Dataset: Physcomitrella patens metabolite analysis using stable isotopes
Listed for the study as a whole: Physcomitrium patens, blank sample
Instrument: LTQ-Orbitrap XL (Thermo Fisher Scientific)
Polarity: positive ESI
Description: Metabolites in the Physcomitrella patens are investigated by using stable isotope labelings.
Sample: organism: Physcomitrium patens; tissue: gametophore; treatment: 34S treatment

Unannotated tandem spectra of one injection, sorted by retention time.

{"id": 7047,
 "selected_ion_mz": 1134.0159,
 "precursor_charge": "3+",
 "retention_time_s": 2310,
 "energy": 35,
 "mzs": [825.439, 1749.396, 796.984, 875.070, 1023.662, 753.616, 1080.329, 1806.135, 988.613, 816.449, 987.914, 826.239, 797.657, 971.403, 1649.966, 1172.193, 1056.782, 724.899],
 "intensities": [100, 74, 67, 64, 54, 46, 45, 45, 41, 35, 35, 23, 20, 19, 19, 17, 17, 17]}

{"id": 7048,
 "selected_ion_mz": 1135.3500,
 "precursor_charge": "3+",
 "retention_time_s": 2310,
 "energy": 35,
 "mzs": [797.247, 825.779, 988.811, 754.192, 798.148, 931.825, 1808.475, 1080.471, 875.335, 1752.486, 1024.782, 1023.906, 1116.073, 1751.495, 1652.314, 1809.452, 1539.536, 988.083],
 "intensities": [100, 47, 43, 30, 30, 29, 28, 26, 25, 23, 21, 21, 20, 20, 19, 19, 19, 19]}

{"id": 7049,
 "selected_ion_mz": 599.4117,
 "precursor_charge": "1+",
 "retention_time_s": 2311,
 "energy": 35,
 "mzs": [507.326, 581.329, 221.160, 543.444, 563.435, 525.424, 441.325, 281.303, 377.320, 391.320, 415.216],
 "intensities": [100, 48, 13, 11, 9, 8, 7, 6, 6, 6, 4]}

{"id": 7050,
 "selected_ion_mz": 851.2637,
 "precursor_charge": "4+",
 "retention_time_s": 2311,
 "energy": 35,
 "mzs": [753.639, 947.570, 948.365, 875.511, 825.448, 797.310, 826.067, 876.291, 993.738, 904.713, 754.471, 903.886, 999.797, 826.767, 816.440, 886.011, 867.126, 957.246],
 "intensities": [100, 58, 43, 38, 36, 32, 27, 21, 21, 18, 16, 15, 12, 12, 10, 10, 9, 7]}

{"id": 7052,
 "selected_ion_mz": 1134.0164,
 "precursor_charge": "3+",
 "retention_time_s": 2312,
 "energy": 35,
 "mzs": [797.774, 797.044, 1023.870, 988.342, 1080.491, 826.322, 825.531, 753.565, 754.231, 875.383, 1172.397, 932.349, 1808.526, 989.161, 1807.566, 1806.212, 1024.788, 1751.604],
 "intensities": [100, 97, 71, 68, 57, 51, 48, 45, 42, 42, 37, 37, 33, 28, 25, 25, 24, 24]}

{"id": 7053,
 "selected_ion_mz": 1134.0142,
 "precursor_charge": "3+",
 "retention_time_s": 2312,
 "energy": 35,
 "mzs": [1023.736, 753.424, 875.146, 1749.354, 1424.479, 931.672, 825.735, 1434.419, 988.149, 1806.388, 1353.304, 1080.171, 797.097, 1750.380, 1056.437, 1240.583, 725.298, 866.360],
 "intensities": [100, 96, 96, 92, 69, 60, 59, 55, 54, 52, 52, 52, 51, 44, 43, 39, 38, 37]}

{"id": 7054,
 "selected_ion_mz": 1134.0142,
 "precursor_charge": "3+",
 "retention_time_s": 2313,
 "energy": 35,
 "mzs": [797.815, 753.844, 826.279, 796.982, 988.468, 1024.414, 1080.885, 931.904, 1808.590, 1809.595, 825.534, 1172.476, 1751.536, 1807.677, 875.422, 1652.737, 1752.451, 816.844],
 "intensities": [100, 54, 54, 53, 49, 45, 42, 41, 34, 31, 31, 28, 27, 26, 24, 23, 23, 22]}

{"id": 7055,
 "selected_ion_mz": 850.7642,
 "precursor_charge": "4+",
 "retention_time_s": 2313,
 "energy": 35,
 "mzs": [753.700, 825.715, 948.370, 797.076, 947.064, 875.930, 947.670, 993.975, 999.753, 875.303, 904.779, 826.772, 903.965, 816.633, 917.879, 797.821, 1000.378, 807.257],
 "intensities": [100, 71, 38, 32, 27, 27, 26, 24, 22, 17, 17, 14, 13, 13, 11, 10, 9, 8]}

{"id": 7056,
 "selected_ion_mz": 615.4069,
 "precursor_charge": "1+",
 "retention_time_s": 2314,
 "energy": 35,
 "mzs": [523.301, 597.448, 221.191, 579.380, 505.490, 509.381, 596.741, 557.384, 389.306, 287.313, 417.237, 541.497],
 "intensities": [100, 69, 14, 11, 8, 7, 7, 7, 7, 7, 5, 4]}

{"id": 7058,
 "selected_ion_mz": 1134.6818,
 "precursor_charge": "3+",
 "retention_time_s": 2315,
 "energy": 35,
 "mzs": [797.845, 797.051, 825.794, 1023.853, 988.150, 932.271, 1080.949, 988.947, 754.246, 753.548, 1172.517, 1808.956, 1024.811, 1080.115, 931.554, 1115.890, 1751.606, 1242.365],
 "intensities": [100, 95, 74, 57, 46, 46, 43, 38, 38, 37, 33, 27, 26, 25, 24, 23, 23, 21]}

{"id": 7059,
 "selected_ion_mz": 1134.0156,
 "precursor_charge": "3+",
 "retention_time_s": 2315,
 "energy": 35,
 "mzs": [797.105, 1023.673, 1806.717, 1650.956, 1080.168, 1650.328, 816.638, 875.085, 1805.800, 753.693, 1352.893, 826.172, 1893.556, 1328.570, 1385.322, 1425.686, 825.488, 1080.976],
 "intensities": [100, 40, 37, 36, 29, 28, 27, 27, 26, 25, 25, 25, 24, 24, 24, 23, 21, 20]}

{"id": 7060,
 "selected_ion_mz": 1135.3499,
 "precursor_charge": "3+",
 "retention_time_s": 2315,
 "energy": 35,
 "mzs": [797.306, 825.838, 753.937, 1080.840, 988.718, 798.170, 1023.994, 1808.458, 931.875, 1751.531, 1809.454, 1752.433, 875.402, 826.740, 817.001, 988.090, 1539.339, 1172.593],
 "intensities": [100, 48, 46, 42, 36, 35, 32, 29, 28, 27, 25, 23, 22, 21, 19, 19, 19, 18]}

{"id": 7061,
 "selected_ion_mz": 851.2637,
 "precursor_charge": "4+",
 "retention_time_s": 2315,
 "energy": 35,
 "mzs": [948.245, 753.519, 754.280, 826.275, 947.530, 875.426, 825.477, 797.005, 999.757, 903.907, 876.221, 993.881, 917.740, 797.696, 886.277, 950.797, 904.968, 816.502],
 "intensities": [100, 88, 57, 55, 54, 49, 38, 30, 22, 22, 22, 21, 18, 17, 14, 12, 11, 11]}

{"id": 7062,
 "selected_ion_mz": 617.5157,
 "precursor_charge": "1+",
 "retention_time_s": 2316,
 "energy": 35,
 "mzs": [599.519, 525.427, 543.600, 337.336, 519.443, 505.461, 533.548, 561.525, 507.457, 335.403],
 "intensities": [100, 27, 14, 7, 7, 7, 7, 4, 4, 4]}

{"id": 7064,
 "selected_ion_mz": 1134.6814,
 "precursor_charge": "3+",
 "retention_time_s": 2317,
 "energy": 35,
 "mzs": [797.272, 825.755, 988.356, 753.760, 1023.906, 1080.401, 932.307, 875.311, 798.264, 1807.645, 931.565, 1172.379, 1808.681, 1081.305, 1806.166, 1751.357, 1749.701, 1424.270],
 "intensities": [100, 43, 40, 40, 38, 34, 24, 22, 18, 18, 18, 16, 15, 14, 14, 14, 12, 11]}

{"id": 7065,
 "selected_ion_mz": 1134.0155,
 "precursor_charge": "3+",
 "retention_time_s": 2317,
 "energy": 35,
 "mzs": [988.045, 931.595, 1352.978, 825.756, 874.883, 1023.490, 1749.579, 1080.545, 1424.363, 1806.869, 1056.913, 866.609, 1750.343, 797.161, 1328.568, 1240.138, 1171.682, 753.588],
 "intensities": [100, 99, 69, 59, 53, 47, 44, 43, 42, 40, 38, 38, 36, 36, 32, 32, 29, 29]}

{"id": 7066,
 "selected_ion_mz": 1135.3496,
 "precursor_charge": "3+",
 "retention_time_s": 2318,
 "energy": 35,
 "mzs": [797.284, 753.821, 825.809, 988.456, 931.980, 1024.306, 798.228, 1080.271, 1808.434, 1809.423, 1172.826, 875.292, 1081.024, 1242.276, 1751.470, 1752.401, 816.896, 1355.358],
 "intensities": [100, 47, 44, 39, 37, 36, 26, 25, 25, 25, 23, 23, 21, 21, 20, 20, 19, 18]}

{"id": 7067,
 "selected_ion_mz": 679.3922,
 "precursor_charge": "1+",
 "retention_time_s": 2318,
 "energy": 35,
 "mzs": [661.380, 660.758, 277.259, 647.252, 643.255, 499.520, 581.356, 667.311, 480.473, 606.873, 421.131, 393.232, 549.302, 592.562, 625.019, 595.515, 504.724, 620.425],
 "intensities": [100, 78, 37, 25, 19, 14, 12, 11, 11, 11, 11, 10, 9, 9, 9, 9, 8, 8]}

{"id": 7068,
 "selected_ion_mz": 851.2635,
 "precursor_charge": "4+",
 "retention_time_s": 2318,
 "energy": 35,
 "mzs": [754.195, 947.586, 753.437, 875.667, 825.471, 948.344, 826.083, 797.251, 999.797, 993.818, 904.522, 876.512, 832.412, 826.732, 957.110, 994.554, 816.522, 817.225],
 "intensities": [100, 99, 94, 72, 67, 59, 53, 51, 30, 26, 26, 20, 15, 14, 14, 13, 12, 12]}

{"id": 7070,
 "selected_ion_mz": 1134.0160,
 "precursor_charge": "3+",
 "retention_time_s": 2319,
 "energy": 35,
 "mzs": [797.845, 797.029, 825.775, 988.419, 753.736, 1023.876, 1080.397, 931.778, 1808.595, 1116.363, 875.154, 1172.443, 1081.262, 754.705, 1806.748, 1650.361, 1751.450, 1651.659],
 "intensities": [100, 95, 77, 75, 62, 56, 50, 50, 33, 25, 25, 23, 21, 21, 19, 19, 19, 18]}

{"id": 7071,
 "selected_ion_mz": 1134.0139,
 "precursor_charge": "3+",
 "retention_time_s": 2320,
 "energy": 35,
 "mzs": [753.619, 1749.672, 796.871, 825.600, 1806.676, 816.567, 1650.861, 1545.131, 1894.388, 988.047, 1537.222, 866.367, 1115.780, 800.481, 1172.255, 979.656, 1080.546, 1056.302],
 "intensities": [100, 100, 92, 81, 65, 60, 58, 47, 47, 47, 42, 41, 40, 36, 35, 33, 32, 32]}

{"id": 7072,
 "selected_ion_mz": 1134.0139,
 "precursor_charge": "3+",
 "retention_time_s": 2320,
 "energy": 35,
 "mzs": [797.202, 797.986, 826.195, 988.332, 1080.921, 931.965, 1808.508, 1023.908, 754.156, 1751.554, 875.305, 753.529, 1752.474, 1809.474, 1426.360, 825.547, 1172.485, 816.738],
 "intensities": [100, 47, 45, 44, 43, 42, 38, 35, 32, 31, 30, 29, 28, 27, 24, 24, 22, 22]}

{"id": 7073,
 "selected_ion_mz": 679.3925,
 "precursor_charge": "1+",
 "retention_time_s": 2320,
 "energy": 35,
 "mzs": [661.029, 669.668, 643.367, 277.219, 610.359, 647.350, 498.971, 537.728, 517.307, 641.753, 559.380, 629.498, 398.012, 650.367, 584.896, 642.473, 302.940, 555.716],
 "intensities": [100, 19, 17, 14, 12, 11, 10, 10, 10, 10, 9, 9, 8, 8, 7, 6, 6, 6]}

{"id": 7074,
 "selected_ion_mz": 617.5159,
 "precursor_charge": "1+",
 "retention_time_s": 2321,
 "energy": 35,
 "mzs": [599.393, 525.478, 543.399, 519.386, 533.505, 337.304, 339.370, 505.440, 507.538, 335.265, 581.578, 561.438, 547.464, 491.400],
 "intensities": [100, 24, 16, 7, 7, 7, 6, 5, 5, 5, 5, 5, 4, 4]}

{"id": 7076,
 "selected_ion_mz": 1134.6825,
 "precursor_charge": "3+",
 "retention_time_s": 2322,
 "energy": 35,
 "mzs": [797.306, 825.759, 753.753, 1024.396, 1080.410, 988.862, 1808.512, 798.312, 932.327, 931.609, 988.097, 1081.337, 875.290, 1172.300, 1751.532, 1807.274, 1023.553, 1115.890],
 "intensities": [100, 51, 37, 32, 32, 25, 24, 23, 21, 21, 21, 17, 17, 16, 15, 15, 14, 13]}

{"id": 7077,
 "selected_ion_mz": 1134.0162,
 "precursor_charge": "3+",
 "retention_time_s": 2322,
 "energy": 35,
 "mzs": [797.151, 875.253, 932.109, 753.602, 1806.486, 825.741, 1023.567, 1537.601, 1749.472, 1353.345, 1650.573, 1424.265, 1024.312, 1080.341, 988.365, 1229.215, 1114.474, 724.888],
 "intensities": [100, 48, 33, 32, 32, 31, 26, 25, 24, 23, 20, 20, 20, 19, 18, 18, 17, 16]}

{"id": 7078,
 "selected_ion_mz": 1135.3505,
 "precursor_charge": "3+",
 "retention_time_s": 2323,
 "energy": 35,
 "mzs": [797.351, 825.862, 988.373, 1024.343, 1080.357, 1808.378, 754.178, 989.377, 1172.632, 1809.510, 1081.283, 931.910, 1751.106, 1653.651, 817.041, 798.224, 753.485, 826.824],
 "intensities": [100, 47, 44, 36, 34, 29, 28, 24, 24, 23, 23, 21, 20, 18, 18, 18, 17, 17]}

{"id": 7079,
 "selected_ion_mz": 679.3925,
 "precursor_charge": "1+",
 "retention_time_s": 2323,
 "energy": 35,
 "mzs": [661.473, 277.270, 643.190, 660.319, 619.434, 647.157, 366.390, 598.035, 534.663, 620.396, 583.313, 378.246, 499.103, 669.290, 608.519, 431.453, 517.331, 551.531],
 "intensities": [100, 47, 33, 21, 17, 16, 13, 12, 11, 11, 11, 10, 9, 9, 9, 9, 9, 9]}

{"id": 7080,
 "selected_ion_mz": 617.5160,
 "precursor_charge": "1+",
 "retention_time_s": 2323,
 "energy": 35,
 "mzs": [599.464, 525.542, 543.508, 519.454, 505.483, 337.278, 533.437, 561.494, 507.586],
 "intensities": [100, 21, 15, 8, 8, 7, 6, 5, 4]}

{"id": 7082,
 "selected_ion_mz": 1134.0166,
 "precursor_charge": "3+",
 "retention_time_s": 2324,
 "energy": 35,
 "mzs": [797.230, 825.719, 988.776, 1023.819, 931.779, 1080.289, 753.581, 798.211, 1807.211, 754.344, 875.626, 987.959, 1081.069, 1172.411, 1424.365, 1808.308, 1240.193, 1806.128],
 "intensities": [100, 44, 41, 39, 38, 30, 25, 24, 21, 17, 16, 15, 15, 15, 14, 14, 14, 13]}

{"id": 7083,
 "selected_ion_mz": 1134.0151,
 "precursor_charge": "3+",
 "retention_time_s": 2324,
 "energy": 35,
 "mzs": [797.708, 753.818, 796.945, 988.371, 1023.897, 931.874, 826.241, 1808.575, 1172.541, 1751.612, 875.209, 825.477, 1652.507, 1750.418, 1807.607, 1080.655, 1426.297, 1080.035],
 "intensities": [100, 89, 86, 77, 72, 51, 51, 46, 37, 36, 35, 33, 33, 30, 28, 27, 26, 25]}

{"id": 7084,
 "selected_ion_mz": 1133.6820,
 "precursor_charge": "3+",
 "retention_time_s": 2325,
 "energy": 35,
 "mzs": [922.659, 1805.995, 866.099, 1328.198, 1537.483, 1682.231, 867.852, 1096.380, 1650.565, 1002.785, 612.393, 1353.269, 743.878, 465.144, 729.774, 1172.019, 971.588, 1008.989],
 "intensities": [100, 77, 48, 45, 39, 38, 33, 30, 28, 26, 26, 26, 19, 18, 18, 15, 15, 15]}

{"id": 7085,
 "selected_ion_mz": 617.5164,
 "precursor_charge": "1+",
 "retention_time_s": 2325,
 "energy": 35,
 "mzs": [599.460, 525.535, 543.506, 533.396, 337.372, 505.477, 519.470, 561.516, 524.916, 507.592, 581.443, 335.332],
 "intensities": [100, 21, 18, 8, 8, 8, 8, 6, 5, 5, 5, 4]}

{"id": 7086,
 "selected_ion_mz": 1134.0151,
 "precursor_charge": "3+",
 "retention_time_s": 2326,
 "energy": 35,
 "mzs": [798.290, 797.272, 1080.863, 988.360, 825.792, 1809.422, 826.580, 1024.075, 817.185, 753.677, 1653.480, 1116.243, 989.182, 1751.792, 754.585, 1173.183, 1242.162, 876.338],
 "intensities": [100, 90, 69, 54, 53, 47, 45, 37, 36, 35, 32, 31, 31, 30, 29, 28, 26, 25]}

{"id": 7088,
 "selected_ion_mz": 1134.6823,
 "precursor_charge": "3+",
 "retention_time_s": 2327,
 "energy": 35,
 "mzs": [797.709, 796.962, 988.583, 1024.373, 826.214, 754.283, 932.399, 825.486, 1080.850, 1172.451, 753.469, 1080.120, 1808.481, 931.511, 875.249, 1807.650, 1751.589, 1023.506],
 "intensities": [100, 86, 72, 55, 54, 43, 43, 38, 34, 31, 30, 29, 29, 27, 26, 22, 22, 21]}

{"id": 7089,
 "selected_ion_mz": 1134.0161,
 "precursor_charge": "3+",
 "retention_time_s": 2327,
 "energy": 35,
 "mzs": [1806.538, 797.126, 1080.318, 753.348, 1650.769, 825.528, 1240.477, 1749.291, 1424.212, 1024.052, 988.177, 1056.404, 1353.023, 1169.350, 1893.432, 1293.178, 816.405, 1172.175],
 "intensities": [100, 92, 86, 62, 62, 53, 50, 48, 46, 37, 32, 30, 24, 23, 23, 21, 19, 17]}

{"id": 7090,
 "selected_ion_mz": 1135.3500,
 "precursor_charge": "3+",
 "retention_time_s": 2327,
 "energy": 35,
 "mzs": [797.373, 825.795, 988.479, 1080.588, 1023.907, 798.306, 754.174, 1808.176, 1809.427, 931.939, 989.329, 1024.809, 1539.303, 753.491, 1652.765, 1752.593, 875.882, 1426.445],
 "intensities": [100, 49, 44, 41, 34, 32, 28, 26, 25, 24, 21, 21, 21, 20, 19, 19, 18, 16]}

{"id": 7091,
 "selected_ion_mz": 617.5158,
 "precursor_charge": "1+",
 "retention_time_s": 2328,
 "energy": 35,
 "mzs": [599.552, 525.520, 598.898, 543.501, 519.436, 505.417, 533.474, 337.366, 561.470, 581.483, 491.375, 339.286, 335.307, 524.532],
 "intensities": [100, 25, 18, 16, 10, 9, 8, 8, 6, 6, 6, 5, 5, 4]}

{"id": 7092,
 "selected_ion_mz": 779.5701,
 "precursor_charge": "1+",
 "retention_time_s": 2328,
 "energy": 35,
 "mzs": [617.386, 761.350, 743.230, 751.505, 735.751, 625.373, 351.280, 697.853, 725.598, 735.023, 486.390, 618.155, 537.579, 497.150],
 "intensities": [100, 63, 10, 9, 8, 8, 6, 6, 6, 5, 5, 5, 5, 4]}

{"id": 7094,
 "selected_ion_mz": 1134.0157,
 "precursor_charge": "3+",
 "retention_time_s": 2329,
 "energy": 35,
 "mzs": [797.858, 797.034, 825.771, 988.378, 753.741, 1080.408, 1023.834, 932.312, 1172.537, 875.230, 1806.473, 931.515, 1081.439, 1751.519, 1115.990, 1808.882, 1024.837, 1425.383],
 "intensities": [100, 90, 90, 76, 59, 59, 52, 36, 35, 27, 27, 26, 25, 23, 23, 21, 19, 19]}

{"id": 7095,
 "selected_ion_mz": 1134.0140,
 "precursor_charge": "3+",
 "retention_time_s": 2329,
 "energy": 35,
 "mzs": [797.180, 825.710, 1115.787, 1806.550, 1240.317, 1080.099, 1424.522, 988.714, 931.771, 1172.184, 816.956, 1023.698, 753.561, 1750.725, 1807.536, 1537.261, 1650.824, 1169.658],
 "intensities": [100, 69, 52, 51, 48, 43, 32, 32, 29, 28, 27, 25, 23, 23, 22, 21, 18, 17]}

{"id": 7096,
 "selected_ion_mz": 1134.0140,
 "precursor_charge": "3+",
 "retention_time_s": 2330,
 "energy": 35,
 "mzs": [797.812, 826.340, 988.778, 1024.401, 796.945, 753.838, 1808.469, 1080.461, 931.893, 875.348, 1809.449, 1355.226, 1652.675, 1426.317, 1116.190, 1751.667, 1172.462, 825.475],
 "intensities": [100, 48, 48, 45, 44, 42, 33, 32, 30, 27, 23, 22, 22, 21, 20, 20, 19, 19]}

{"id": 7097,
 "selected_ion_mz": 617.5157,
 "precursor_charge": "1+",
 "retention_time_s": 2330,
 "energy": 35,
 "mzs": [599.458, 525.495, 543.448, 505.356, 533.361, 519.519, 339.259, 337.311, 335.306, 507.595, 561.461, 581.389],
 "intensities": [100, 22, 15, 7, 6, 6, 6, 6, 5, 4, 4, 4]}

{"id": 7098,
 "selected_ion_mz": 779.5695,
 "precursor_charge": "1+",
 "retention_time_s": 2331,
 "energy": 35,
 "mzs": [617.584, 761.219, 725.460, 407.252, 743.419, 463.361, 697.311, 537.426, 481.357, 616.218, 770.359, 637.432, 519.178, 583.586, 645.676],
 "intensities": [100, 80, 12, 8, 8, 7, 6, 6, 6, 6, 5, 5, 5, 4, 4]}

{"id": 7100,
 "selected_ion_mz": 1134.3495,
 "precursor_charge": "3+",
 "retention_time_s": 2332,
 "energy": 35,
 "mzs": [797.296, 825.741, 753.732, 988.755, 1024.336, 988.040, 1080.926, 1080.213, 1023.558, 1806.364, 1172.394, 932.113, 1807.505, 798.195, 1808.406, 931.498, 1751.609, 826.717],
 "intensities": [100, 42, 41, 34, 28, 24, 24, 21, 21, 20, 20, 20, 20, 17, 17, 16, 16, 15]}

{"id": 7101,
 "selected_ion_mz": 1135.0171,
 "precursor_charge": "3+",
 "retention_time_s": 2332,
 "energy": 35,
 "mzs": [797.226, 988.317, 826.200, 753.676, 1024.310, 931.756, 1080.410, 1751.552, 1807.514, 1023.477, 825.428, 1172.404, 798.170, 875.782, 1808.541, 1081.219, 1426.374, 1115.919],
 "intensities": [100, 42, 40, 36, 33, 30, 29, 28, 24, 20, 20, 19, 19, 19, 19, 18, 17, 17]}

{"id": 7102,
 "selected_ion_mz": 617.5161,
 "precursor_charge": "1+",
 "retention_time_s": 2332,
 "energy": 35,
 "mzs": [599.470, 525.511, 543.471, 519.415, 505.382, 533.401, 524.828, 337.326, 339.338, 491.429, 561.534],
 "intensities": [100, 18, 18, 10, 9, 7, 7, 6, 5, 5, 4]}

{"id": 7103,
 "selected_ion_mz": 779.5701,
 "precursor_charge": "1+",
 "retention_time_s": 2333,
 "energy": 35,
 "mzs": [617.493, 761.454, 743.359, 725.330, 519.533, 707.744, 735.373, 760.846, 407.285, 638.470, 623.394, 553.477, 707.107, 523.421, 726.435, 642.500, 751.270, 483.423],
 "intensities": [100, 82, 26, 13, 10, 9, 9, 8, 8, 6, 6, 6, 5, 5, 5, 5, 5, 5]}

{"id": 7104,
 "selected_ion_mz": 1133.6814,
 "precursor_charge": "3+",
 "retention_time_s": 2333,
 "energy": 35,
 "mzs": [1806.415, 987.919, 1115.577, 931.472, 1089.859, 796.851, 1023.569, 1537.261, 1352.641, 825.624, 1650.241, 1749.320, 939.661, 1240.761, 1353.660, 875.111, 1328.159, 1424.360],
 "intensities": [100, 92, 74, 63, 62, 57, 56, 48, 47, 38, 37, 35, 33, 32, 29, 27, 25, 25]}

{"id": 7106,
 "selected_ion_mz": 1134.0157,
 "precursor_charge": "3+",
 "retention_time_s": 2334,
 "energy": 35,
 "mzs": [797.267, 825.860, 988.760, 753.757, 1080.423, 931.733, 1024.164, 1808.434, 875.736, 1023.552, 1172.455, 1807.463, 798.271, 1750.605, 1024.792, 1650.422, 1749.482, 1424.378],
 "intensities": [100, 54, 45, 41, 32, 26, 19, 18, 17, 16, 16, 15, 15, 14, 14, 13, 13, 13]}

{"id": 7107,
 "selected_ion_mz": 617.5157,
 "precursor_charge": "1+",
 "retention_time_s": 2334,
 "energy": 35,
 "mzs": [599.450, 525.412, 543.552, 519.452, 533.509, 505.486, 337.339, 581.479, 561.409, 491.467, 335.339],
 "intensities": [100, 21, 15, 7, 7, 7, 6, 5, 5, 5, 5]}

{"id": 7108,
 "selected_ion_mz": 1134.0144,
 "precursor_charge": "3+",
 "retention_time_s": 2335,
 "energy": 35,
 "mzs": [797.054, 1080.109, 988.019, 1424.301, 825.506, 1023.739, 1806.369, 931.805, 1240.267, 816.679, 866.145, 1353.196, 1537.414, 1749.231, 753.652, 1650.244, 1328.176, 988.721],
 "intensities": [100, 68, 51, 47, 42, 33, 32, 31, 31, 28, 24, 24, 23, 23, 22, 22, 21, 20]}

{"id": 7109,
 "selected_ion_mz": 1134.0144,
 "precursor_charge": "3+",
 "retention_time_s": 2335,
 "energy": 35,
 "mzs": [797.711, 796.935, 826.152, 1023.932, 753.694, 988.820, 1808.467, 931.854, 1751.559, 1172.525, 1652.489, 1080.717, 1024.868, 932.699, 825.486, 1242.391, 1809.555, 1081.486],
 "intensities": [100, 50, 49, 44, 39, 38, 34, 31, 30, 29, 27, 26, 26, 25, 24, 23, 21, 19]}

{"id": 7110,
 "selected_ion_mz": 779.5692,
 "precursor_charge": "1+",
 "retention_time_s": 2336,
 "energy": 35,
 "mzs": [617.469, 761.337, 743.727, 743.064, 719.650, 735.771, 509.388, 481.223, 734.999, 725.729, 751.219, 707.673, 607.633, 599.422, 615.454, 698.509, 629.574, 603.401],
 "intensities": [100, 73, 18, 14, 9, 7, 6, 6, 6, 5, 5, 5, 5, 4, 4, 4, 4, 4]}

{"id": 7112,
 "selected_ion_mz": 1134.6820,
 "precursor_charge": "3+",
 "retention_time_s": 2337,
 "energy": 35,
 "mzs": [797.774, 797.041, 988.347, 931.902, 1023.780, 825.613, 1080.830, 754.229, 1172.344, 753.484, 875.330, 1806.383, 826.238, 1024.759, 1808.244, 1750.641, 1749.578, 1080.090],
 "intensities": [100, 95, 71, 64, 55, 47, 46, 41, 36, 33, 32, 29, 28, 24, 23, 21, 21, 20]}

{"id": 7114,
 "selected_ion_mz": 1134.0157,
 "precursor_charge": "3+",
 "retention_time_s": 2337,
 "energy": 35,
 "mzs": [797.133, 825.706, 988.197, 931.771, 1805.985, 1749.333, 1080.666, 1650.245, 753.508, 1750.521, 1023.590, 1807.444, 1172.178, 1056.778, 1651.445, 1537.196, 1424.201, 1080.018],
 "intensities": [100, 85, 52, 48, 44, 44, 33, 30, 28, 28, 23, 23, 22, 21, 21, 20, 19, 19]}

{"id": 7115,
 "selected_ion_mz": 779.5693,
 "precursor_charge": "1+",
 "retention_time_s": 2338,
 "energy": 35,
 "mzs": [617.549, 761.306, 743.585, 480.955, 616.794, 733.147, 701.584, 725.581, 322.843, 724.954, 599.372, 636.637, 445.204, 751.388, 735.172, 664.757, 535.402, 770.167],
 "intensities": [100, 81, 26, 14, 13, 11, 11, 11, 10, 8, 7, 6, 6, 6, 6, 6, 6, 5]}

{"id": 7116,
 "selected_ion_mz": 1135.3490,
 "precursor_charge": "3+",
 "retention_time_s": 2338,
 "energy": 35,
 "mzs": [797.661, 988.916, 753.742, 797.012, 825.714, 1808.455, 1024.202, 931.960, 1080.449, 1081.280, 1426.483, 1809.378, 1172.423, 1116.357, 875.374, 826.568, 1751.628, 1355.300],
 "intensities": [100, 67, 60, 54, 51, 43, 43, 39, 39, 34, 33, 28, 26, 25, 25, 23, 21, 21]}

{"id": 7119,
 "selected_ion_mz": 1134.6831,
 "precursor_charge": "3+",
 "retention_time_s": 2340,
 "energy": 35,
 "mzs": [797.623, 797.018, 825.752, 988.335, 931.783, 875.304, 1080.787, 1807.664, 1172.648, 1024.198, 753.448, 754.117, 1080.131, 1651.671, 1750.470, 1749.461, 1806.703, 1424.281],
 "intensities": [100, 98, 93, 77, 74, 48, 46, 44, 41, 39, 39, 36, 35, 34, 33, 33, 33, 29]}

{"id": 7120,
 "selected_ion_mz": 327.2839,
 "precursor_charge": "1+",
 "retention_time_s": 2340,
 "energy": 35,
 "mzs": [171.969, 309.195, 254.006, 245.272, 199.025, 112.922, 249.090, 253.316, 291.242, 227.152, 181.121, 213.182],
 "intensities": [100, 81, 40, 31, 16, 9, 8, 5, 5, 5, 4, 4]}

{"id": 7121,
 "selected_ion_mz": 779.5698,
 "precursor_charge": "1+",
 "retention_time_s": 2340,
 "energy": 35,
 "mzs": [617.508, 761.545, 760.915, 743.301, 481.379, 616.853, 492.442, 725.383, 734.912, 661.314, 463.733, 434.418, 524.508, 407.240, 493.405, 707.154, 710.340, 762.298],
 "intensities": [100, 65, 26, 24, 13, 12, 9, 8, 8, 7, 6, 6, 6, 6, 6, 6, 5, 5]}

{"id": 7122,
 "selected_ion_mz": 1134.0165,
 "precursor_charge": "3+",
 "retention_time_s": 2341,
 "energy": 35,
 "mzs": [797.239, 1080.505, 825.597, 1650.556, 753.694, 931.716, 988.162, 1749.499, 875.161, 1537.374, 816.576, 1424.387, 1805.977, 1806.926, 1240.849, 1353.152, 1079.859, 1292.733],
 "intensities": [100, 51, 49, 45, 44, 44, 44, 40, 38, 33, 33, 32, 32, 27, 26, 22, 22, 21]}

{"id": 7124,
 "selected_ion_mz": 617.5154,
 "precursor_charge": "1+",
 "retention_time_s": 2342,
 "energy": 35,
 "mzs": [599.604, 600.521, 598.930, 525.499, 543.395, 337.361, 519.427, 505.383, 526.520, 533.499, 335.291, 380.230, 362.284, 491.477, 544.465, 524.363, 523.302, 520.469],
 "intensities": [100, 38, 29, 25, 18, 9, 9, 8, 8, 8, 8, 8, 7, 7, 7, 6, 6, 5]}

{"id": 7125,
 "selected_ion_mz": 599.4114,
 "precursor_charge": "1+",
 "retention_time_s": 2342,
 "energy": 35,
 "mzs": [507.414, 581.541, 543.445, 221.207, 441.319, 525.407, 563.550, 415.458, 493.346, 377.193],
 "intensities": [100, 28, 12, 11, 10, 9, 8, 4, 4, 4]}

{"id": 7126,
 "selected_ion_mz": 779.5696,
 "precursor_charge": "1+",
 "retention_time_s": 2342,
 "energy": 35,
 "mzs": [761.428, 617.614, 760.708, 616.976, 743.480, 725.407, 499.325, 762.499, 567.310, 350.747, 481.383, 389.321, 638.416, 641.583, 378.243, 698.328, 707.447, 728.830],
 "intensities": [100, 93, 43, 24, 16, 14, 11, 10, 10, 8, 6, 6, 5, 5, 5, 5, 5, 5]}

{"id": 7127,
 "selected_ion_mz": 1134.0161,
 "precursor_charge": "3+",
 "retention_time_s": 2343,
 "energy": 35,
 "mzs": [797.231, 753.695, 988.333, 1080.871, 826.150, 825.451, 932.167, 1023.772, 1080.129, 1172.449, 931.504, 875.236, 1115.989, 1806.335, 1749.704, 1424.389, 1807.989, 1650.641],
 "intensities": [100, 42, 35, 25, 24, 24, 23, 23, 21, 20, 19, 19, 17, 17, 16, 16, 16, 14]}

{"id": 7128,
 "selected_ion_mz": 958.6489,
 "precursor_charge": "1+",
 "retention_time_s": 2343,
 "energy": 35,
 "mzs": [617.563, 599.627, 939.268, 914.563, 796.368, 898.888, 701.492, 940.932, 795.408, 894.807, 686.384, 489.552, 449.484, 406.333],
 "intensities": [100, 26, 11, 9, 9, 8, 7, 7, 6, 6, 6, 5, 5, 5]}

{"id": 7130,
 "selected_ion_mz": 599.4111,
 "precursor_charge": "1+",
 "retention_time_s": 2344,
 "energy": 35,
 "mzs": [507.372, 508.464, 581.288, 221.139, 582.495, 543.474, 441.335, 563.459, 525.591, 364.062, 493.465],
 "intensities": [100, 31, 29, 15, 10, 10, 9, 7, 5, 4, 4]}

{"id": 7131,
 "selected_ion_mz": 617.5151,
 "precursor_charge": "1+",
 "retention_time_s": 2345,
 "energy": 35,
 "mzs": [599.498, 525.565, 543.470, 519.389, 505.430, 533.414, 337.392, 561.584, 339.331, 335.346, 491.499, 547.589],
 "intensities": [100, 21, 18, 9, 7, 7, 6, 6, 5, 4, 4, 4]}

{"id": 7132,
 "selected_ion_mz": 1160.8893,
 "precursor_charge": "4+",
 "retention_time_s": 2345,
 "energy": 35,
 "mzs": [1470.445, 1267.594, 1432.856, 1268.327, 1098.405, 1471.585, 1142.497, 1214.193, 1498.360, 1721.290, 1433.585, 1264.224, 1382.420, 1106.746, 998.142, 1374.731, 1265.377, 1023.390],
 "intensities": [100, 41, 34, 32, 20, 17, 15, 13, 12, 12, 11, 11, 9, 9, 9, 8, 8, 8]}

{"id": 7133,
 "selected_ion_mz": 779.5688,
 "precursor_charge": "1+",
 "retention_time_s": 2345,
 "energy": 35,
 "mzs": [617.570, 761.424, 743.380, 725.444, 599.466, 733.277, 735.261, 481.302, 699.074, 645.748, 760.804, 361.420, 701.791, 686.909, 689.911, 551.083, 499.472, 716.963],
 "intensities": [100, 72, 31, 20, 12, 10, 9, 9, 8, 7, 6, 6, 6, 5, 5, 5, 5, 4]}

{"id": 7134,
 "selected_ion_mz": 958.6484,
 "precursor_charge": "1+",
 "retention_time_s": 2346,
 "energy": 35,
 "mzs": [617.613, 587.614, 940.331, 777.616, 796.554, 599.505, 815.920, 898.516, 289.274, 756.601, 905.087, 588.255, 615.372, 714.575, 624.507, 424.517, 732.144, 776.435],
 "intensities": [100, 12, 12, 11, 8, 8, 7, 7, 7, 7, 7, 6, 6, 6, 5, 5, 5, 4]}

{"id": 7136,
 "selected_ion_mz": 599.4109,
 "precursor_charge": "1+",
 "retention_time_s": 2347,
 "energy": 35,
 "mzs": [507.383, 581.391, 508.308, 221.074, 582.456, 563.336, 543.462, 441.356, 364.328, 525.344, 493.429],
 "intensities": [100, 23, 23, 13, 10, 10, 7, 7, 5, 4, 4]}

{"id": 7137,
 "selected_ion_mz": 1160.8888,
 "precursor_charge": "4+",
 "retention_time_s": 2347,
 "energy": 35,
 "mzs": [1432.915, 1470.802, 1267.860, 1381.458, 1470.114, 1081.867, 1262.048, 795.597, 1103.556, 1080.926, 1299.703, 930.445, 1142.717, 1112.425, 1901.802, 1400.090, 759.713, 621.347],
 "intensities": [100, 98, 57, 50, 41, 31, 28, 26, 25, 23, 23, 22, 20, 20, 19, 18, 17, 16]}
